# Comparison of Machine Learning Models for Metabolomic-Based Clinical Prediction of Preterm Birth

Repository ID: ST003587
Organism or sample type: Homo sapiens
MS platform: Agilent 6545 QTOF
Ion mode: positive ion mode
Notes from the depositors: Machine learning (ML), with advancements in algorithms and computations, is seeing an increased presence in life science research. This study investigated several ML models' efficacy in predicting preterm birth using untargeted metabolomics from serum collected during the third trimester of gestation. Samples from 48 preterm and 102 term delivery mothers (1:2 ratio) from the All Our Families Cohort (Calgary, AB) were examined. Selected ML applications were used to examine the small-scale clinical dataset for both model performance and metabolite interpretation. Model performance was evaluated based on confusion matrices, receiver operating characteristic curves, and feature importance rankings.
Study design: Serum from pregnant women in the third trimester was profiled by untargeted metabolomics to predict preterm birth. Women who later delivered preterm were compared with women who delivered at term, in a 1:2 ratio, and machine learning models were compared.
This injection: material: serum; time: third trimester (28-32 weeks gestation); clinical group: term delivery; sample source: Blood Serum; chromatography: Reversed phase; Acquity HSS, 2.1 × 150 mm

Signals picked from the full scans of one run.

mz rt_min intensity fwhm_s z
245.151 8.62 4.8e2 13 -
195.583 8.62 4.8e2 3 -
615.883 8.63 4.7e2 11 -
305.172 8.63 4.5e2 12 -
469.287 8.63 6.6e2 14 -
491.299 8.64 5.1e2 20 -
350.986 8.65 2.1e3 5 -
519.313 8.65 4.6e2 13 -
348.989 8.66 2.3e3 5 -
239.125 8.66 1.0e3 3 -
289.177 8.66 9.5e2 4 -
327.007 8.66 7.7e2 6 -
352.983 8.66 5.3e2 5 -
405.260 8.66 5.1e2 4 -
235.166 8.66 1.2e3 9 -
329.004 8.66 6.7e2 6 -
269.172 8.66 4.6e2 3 -
417.224 8.67 7.0e2 4 -
98.984 8.67 6.8e2 6 -
571.355 8.67 8.3e2 11 -
373.255 8.68 1.1e3 7 -
339.213 8.68 5.2e2 3 -
435.234 8.68 6.0e2 4 -
258.279 8.69 5.8e2 8 -
345.203 8.69 1.1e3 4 -
327.156 8.69 5.6e2 5 -
255.194 8.69 5.6e2 8 -
184.591 8.70 9.6e2 4 -
257.174 8.70 9.4e2 4 -
549.343 8.70 8.4e2 10 2
271.189 8.70 7.2e2 4 -
164.077 8.70 4.9e2 3 -
517.276 8.71 6.8e2 3 -
425.763 8.71 5.2e2 12 -
343.247 8.72 2.5e3 3 1
361.258 8.72 2.3e3 3 1
200.107 8.72 9.1e2 4 -
475.286 8.73 4.6e2 8 -
664.422 8.73 1.2e3 7 -
425.260 8.73 9.4e2 14 -
179.106 8.73 5.6e2 4 -
363.177 8.74 2.6e3 3 1
304.299 8.74 6.8e2 5 -
324.216 8.74 7.4e2 4 -
355.148 8.74 5.0e2 3 -
195.583 8.75 2.1e3 4 2
403.248 8.76 1.1e3 14 2
527.329 8.76 8.2e2 13 -
309.159 8.76 2.9e3 4 1
381.234 8.77 1.2e3 12 -
665.437 8.77 6.4e2 9 -
374.238 8.78 4.6e2 3 -
739.479 8.78 6.8e2 12 1
616.461 8.78 6.7e2 6 -
433.254 8.78 5.0e2 12 -
373.234 8.79 2.6e3 3 -
351.215 8.80 8.3e2 4 -
398.240 8.80 6.0e2 3 -
381.736 8.80 4.5e2 12 -
329.229 8.81 2.2e3 5 1
386.252 8.81 1.3e3 3 -
407.182 8.81 1.2e3 4 -
295.153 8.81 9.1e2 4 -
313.164 8.81 7.1e2 4 -
237.146 8.81 5.3e2 8 -
622.420 8.81 1.8e3 7 1
426.299 8.81 4.6e2 5 -
468.307 8.82 1.0e3 4 -
505.316 8.82 7.6e2 12 2
431.261 8.82 7.2e2 5 -
163.586 8.83 1.3e3 3 -
453.244 8.83 1.2e3 4 -
696.457 8.83 5.4e2 11 -
269.172 8.83 4.6e2 5 -
357.203 8.83 1.3e3 4 1
347.218 8.83 5.8e2 11 -
319.187 8.84 1.3e3 11 1
777.392 8.84 1.2e3 3 1
331.141 8.84 5.2e2 4 -
415.210 8.84 4.5e2 3 -
160.562 8.84 1.1e3 4 -
432.251 8.85 8.6e2 5 -
795.358 8.85 7.0e2 3 1
339.213 8.86 2.4e3 3 1
172.169 8.86 2.3e3 4 -
233.587 8.86 1.8e3 3 2
254.100 8.86 8.7e2 4 -
404.218 8.86 7.4e2 4 -
425.148 8.86 7.2e2 3 -
181.076 8.86 9.0e2 4 -
359.221 8.86 5.0e2 16 -
695.454 8.87 1.5e3 11 -
483.302 8.87 5.9e2 12 -
651.427 8.90 2.6e3 11 1
274.180 8.91 9.9e2 4 -
267.192 8.91 9.1e2 4 -
449.213 8.91 5.6e2 5 -
325.162 8.92 7.7e2 8 -
375.213 8.92 6.1e2 5 -
305.172 8.92 5.9e2 5 -
296.162 8.92 1.6e3 5 1
363.177 8.92 1.1e3 5 -
267.156 8.92 7.5e2 4 -
351.177 8.92 4.7e2 7 -
247.167 8.93 2.4e3 5 1
251.198 8.93 1.9e3 5 1
447.271 8.93 1.0e3 5 -
140.068 8.93 9.7e2 5 -
602.446 8.93 6.4e2 10 -
291.192 8.93 5.3e2 11 -
317.171 8.93 5.0e2 6 -
285.107 8.93 1.3e3 2 -
289.138 8.93 8.5e2 2 -
238.111 8.93 7.5e2 3 -
323.182 8.93 4.5e2 5 -
271.086 8.94 2.7e3 4 1
411.204 8.94 1.6e3 3 1
323.146 8.94 1.1e3 5 -
276.195 8.94 1.1e3 3 -
569.328 8.94 8.2e2 3 -
215.095 8.94 7.3e2 4 -
243.090 8.94 6.3e2 5 -
226.951 8.94 6.3e2 2 -
405.224 8.94 6.3e2 4 -
355.213 8.94 4.5e2 3 -
281.208 8.94 1.5e3 4 -
297.110 8.94 8.0e2 4 -
285.145 8.94 7.5e2 4 -
333.167 8.94 6.8e2 3 -
341.156 8.94 6.4e2 5 -
90.976 8.94 5.9e2 4 -
331.150 8.94 4.9e2 2 -
295.111 8.94 4.8e2 3 -
278.208 8.95 1.7e3 5 -
353.192 8.95 9.5e2 5 -
203.102 8.95 6.7e2 2 -
313.234 8.95 5.0e2 4 -
249.182 8.95 4.9e2 6 -
497.271 8.95 2.0e3 4 1
447.195 8.95 5.1e2 2 -
241.177 8.96 2.6e3 4 -
608.404 8.96 8.4e2 12 -
420.259 8.96 6.4e2 4 -
380.255 8.97 7.5e2 7 -
209.189 8.98 1.6e3 4 -
303.193 8.98 5.7e2 7 -
622.388 8.98 5.1e2 12 2
261.145 8.98 5.9e2 5 -
191.179 8.98 5.0e2 9 -
395.230 8.99 1.2e3 4 1
520.321 8.99 7.7e2 11 -
119.086 8.99 1.2e3 4 -
851.396 9.00 2.8e3 3 1
494.252 9.00 1.2e3 3 1
514.315 9.00 1.1e3 4 -
227.082 9.00 7.2e2 4 -
281.138 9.00 6.1e2 4 -
354.202 9.00 5.6e2 3 -
518.324 9.00 5.2e2 4 -
234.148 9.00 1.3e3 4 -
295.189 9.02 3.0e3 4 1
498.809 9.02 5.6e2 12 -
285.203 9.02 5.3e2 3 -
187.586 9.02 1.7e3 4 2
558.419 9.02 6.9e2 11 -
339.153 9.02 5.6e2 5 -
490.289 9.03 3.1e3 4 1
473.817 9.03 6.4e2 11 -
298.177 9.03 5.6e2 4 -
253.631 9.03 2.1e3 5 2
275.161 9.03 7.8e2 8 -
186.185 9.03 6.7e2 4 -
255.193 9.04 9.2e2 3 -
569.328 9.04 7.9e2 4 -
297.240 9.04 6.6e2 4 -
310.235 9.04 4.7e2 3 -
498.308 9.04 1.1e3 13 -
476.294 9.05 1.4e3 12 -
542.332 9.05 6.2e2 14 -
176.143 9.06 2.3e3 4 1
495.830 9.06 4.7e2 14 -
451.163 9.07 9.5e2 10 -
239.162 9.07 7.6e2 4 -
224.142 9.07 4.5e2 3 -
122.096 9.08 9.0e2 9 -
190.159 9.09 2.0e3 6 1
121.089 9.09 4.7e2 4 -
473.145 9.09 1.2e3 9 -
387.213 9.09 1.2e3 4 -
619.401 9.09 1.1e3 8 1
547.344 9.10 1.2e3 7 1
279.192 9.10 7.8e2 12 -
476.796 9.10 7.1e2 12 -
578.362 9.10 5.4e2 14 -
454.282 9.11 1.9e3 13 1
405.223 9.11 6.3e2 5 -
251.163 9.11 1.1e3 4 -
238.170 9.11 4.9e2 5 -
514.393 9.12 8.4e2 10 -
198.601 9.12 6.4e2 5 -
454.783 9.13 9.6e2 12 2
323.147 9.13 6.8e2 7 -
292.190 9.13 5.6e2 6 -
274.180 9.13 5.4e2 3 -
276.195 9.14 2.9e3 4 1
335.218 9.14 7.4e2 14 -
556.349 9.14 4.9e2 13 -
307.223 9.14 8.9e2 10 -
451.804 9.14 6.9e2 11 -
293.208 9.14 4.5e2 9 -
329.208 9.15 9.8e2 6 -
516.305 9.15 6.5e2 4 -
497.271 9.15 6.0e2 4 -
494.322 9.16 1.5e3 4 1
425.213 9.16 1.3e3 4 -
266.639 9.16 5.5e2 5 -
518.323 9.17 3.3e3 4 -
335.161 9.17 3.2e3 4 1
255.156 9.17 5.3e2 5 -
278.639 9.18 1.1e3 4 -
445.198 9.18 4.8e2 15 -
432.268 9.18 2.0e3 13 2
540.305 9.18 1.1e3 4 -
534.336 9.18 5.0e2 15 -
429.791 9.19 8.1e2 10 2
470.367 9.19 6.7e2 9 -
495.189 9.20 1.1e3 4 -
512.216 9.20 7.0e2 3 -
365.171 9.20 1.3e3 4 1
290.639 9.20 1.1e3 4 -
540.247 9.20 5.5e2 3 -
542.323 9.21 3.0e3 4 1
324.141 9.21 8.9e2 4 -
445.278 9.21 2.0e3 3 1
564.304 9.21 9.4e2 4 1
410.757 9.21 9.4e2 13 -
427.268 9.21 7.2e2 4 -
235.166 9.21 6.3e2 12 -
489.242 9.21 5.1e2 3 -
242.117 9.22 1.6e3 4 2
337.234 9.22 1.4e3 4 -
722.464 9.22 7.4e2 7 -
483.226 9.22 5.3e2 3 -
462.304 9.22 5.3e2 4 -
319.187 9.23 8.5e2 5 -
407.778 9.23 7.8e2 12 2
373.197 9.23 5.2e2 5 -
356.279 9.24 3.0e3 3 1
797.521 9.24 7.7e2 10 -
410.256 9.25 2.6e3 11 -
511.286 9.25 7.2e2 4 -
278.176 9.25 4.8e2 4 -
397.255 9.26 1.2e3 3 -
311.218 9.26 6.0e2 6 -
251.162 9.26 5.4e2 5 -
306.263 9.26 5.0e2 4 -
571.856 9.26 6.0e2 12 -
439.229 9.27 2.9e3 4 1
593.367 9.27 6.9e2 10 -
244.226 9.27 5.2e2 4 -
153.591 9.27 5.2e2 5 -
753.495 9.27 1.4e3 13 -
272.258 9.28 4.6e2 5 -
219.175 9.28 4.6e2 3 -
305.208 9.29 1.7e3 5 1
295.189 9.29 8.6e2 4 -
199.169 9.29 4.5e2 3 -
388.242 9.30 2.2e3 12 2
279.098 9.30 8.4e2 4 -
78.998 9.30 6.8e2 124 -
351.156 9.30 6.2e2 4 -
358.257 9.30 5.3e2 4 -
571.355 9.30 7.9e2 15 -
239.162 9.30 5.5e2 4 -
111.117 9.31 6.0e2 4 -
325.198 9.31 2.4e3 4 1
549.843 9.31 6.6e2 13 -
754.498 9.33 5.8e2 11 -
447.270 9.34 6.5e2 5 -
431.297 9.34 3.2e3 6 1
267.192 9.34 9.2e2 4 -
279.156 9.34 5.3e2 8 -
546.864 9.35 5.5e2 12 -
104.106 9.35 5.3e2 6 -
704.513 9.35 5.7e2 13 -
527.830 9.36 8.1e2 13 -
709.469 9.36 3.1e3 11 -
383.166 9.36 6.1e2 8 -
365.171 9.37 1.2e3 4 1
291.193 9.37 6.1e2 8 -
269.136 9.37 8.4e2 4 -
335.161 9.39 3.4e3 3 1
511.286 9.39 7.2e2 6 -
549.341 9.39 1.2e3 12 -
710.472 9.39 9.7e2 11 -
366.229 9.39 7.5e2 10 -
415.210 9.39 5.5e2 9 -
527.329 9.40 1.6e3 11 -
353.229 9.40 9.5e2 5 -
170.096 9.40 5.4e2 3 -
231.158 9.41 4.6e2 4 -
107.966 9.41 4.5e2 20 -
347.218 9.41 6.9e2 6 -
291.156 9.42 1.5e3 4 -
439.265 9.42 9.3e2 4 -
524.851 9.42 6.8e2 13 2
220.133 9.43 2.2e3 3 -
217.158 9.43 1.6e3 3 -
360.147 9.43 1.6e3 4 1
178.088 9.43 1.5e3 4 2
378.158 9.43 1.0e3 4 -
405.223 9.43 9.4e2 5 -
433.256 9.43 8.0e2 3 -
434.149 9.43 7.6e2 3 -
248.201 9.43 5.2e2 3 -
298.177 9.44 3.0e3 3 1
336.195 9.44 2.6e3 3 2
551.383 9.44 1.9e3 3 -
573.365 9.44 1.2e3 3 1
234.185 9.44 8.7e2 4 -
401.174 9.44 8.2e2 4 -
228.101 9.44 8.1e2 4 2
315.681 9.44 7.8e2 3 2
227.101 9.44 7.3e2 4 -
453.276 9.44 7.2e2 3 2
635.335 9.44 5.1e2 2 -
419.147 9.44 4.5e2 3 -
259.168 9.45 2.8e3 7 1
329.207 9.45 1.6e3 6 -
393.122 9.45 8.7e2 4 -
237.146 9.45 4.9e2 5 -
367.208 9.45 2.1e3 3 1
485.146 9.45 1.6e3 3 -
231.174 9.45 7.6e2 3 -
660.488 9.45 7.1e2 10 -
503.339 9.45 4.8e2 14 -
325.176 9.45 4.8e2 5 -
229.099 9.45 4.8e2 3 -
199.103 9.46 1.2e3 4 -
332.330 9.46 5.7e2 6 -
305.208 9.47 1.6e3 17 1
387.213 9.47 4.9e2 7 -
505.315 9.47 2.1e3 14 -
478.292 9.47 7.2e2 4 -
337.104 9.49 2.1e3 3 1
505.817 9.49 1.1e3 14 -
502.838 9.49 9.3e2 12 -
484.305 9.49 4.9e2 12 -
249.182 9.50 3.2e3 5 -
277.177 9.50 5.6e2 10 -
250.179 9.51 6.4e2 18 -
208.609 9.51 4.8e2 3 -
317.172 9.51 9.3e2 3 -
319.225 9.52 1.8e3 5 1
332.138 9.52 1.7e3 4 1
310.156 9.52 6.1e2 3 -
387.270 9.52 5.7e2 7 -
350.127 9.52 5.5e2 3 -
715.237 9.52 5.3e2 2 -
502.292 9.52 5.0e2 3 -
372.109 9.52 4.9e2 3 -
341.208 9.52 1.5e3 4 -
215.582 9.52 6.4e2 4 -
480.825 9.53 1.0e3 13 2
483.303 9.53 2.6e3 13 2
616.461 9.53 8.5e2 11 -
288.633 9.55 4.8e2 5 -
482.323 9.56 1.4e3 5 -
209.153 9.56 1.2e3 3 -
357.278 9.56 1.1e3 4 1
504.305 9.56 5.7e2 8 -
200.201 9.56 5.6e2 4 -
622.419 9.57 1.4e3 10 -
321.239 9.57 4.6e2 22 -
291.647 9.58 1.2e3 5 2
462.292 9.58 5.5e2 11 -
458.812 9.58 1.3e3 11 2
566.320 9.59 1.5e3 5 1
284.330 9.59 8.2e2 13 -
383.166 9.60 5.5e2 5 -
450.298 9.60 4.9e2 14 -
622.389 9.60 8.1e2 11 2
89.008 9.61 7.1e2 13 -
377.191 9.61 7.0e2 4 -
189.091 9.61 5.3e2 4 -
69.994 9.61 5.1e2 67 -
279.156 9.61 1.4e3 4 -
347.161 9.61 1.0e3 3 -
168.578 9.61 6.9e2 4 -
373.234 9.62 9.0e2 5 -
481.276 9.62 1.0e3 3 -
597.898 9.62 5.1e2 13 2
436.799 9.63 1.2e3 13 -
285.101 9.63 1.1e3 4 -
335.218 9.63 8.4e2 6 -
389.229 9.63 6.8e2 5 -
361.233 9.63 5.9e2 4 -
311.126 9.63 5.3e2 4 -
677.442 9.63 6.8e2 7 -
381.199 9.63 5.4e2 3 -
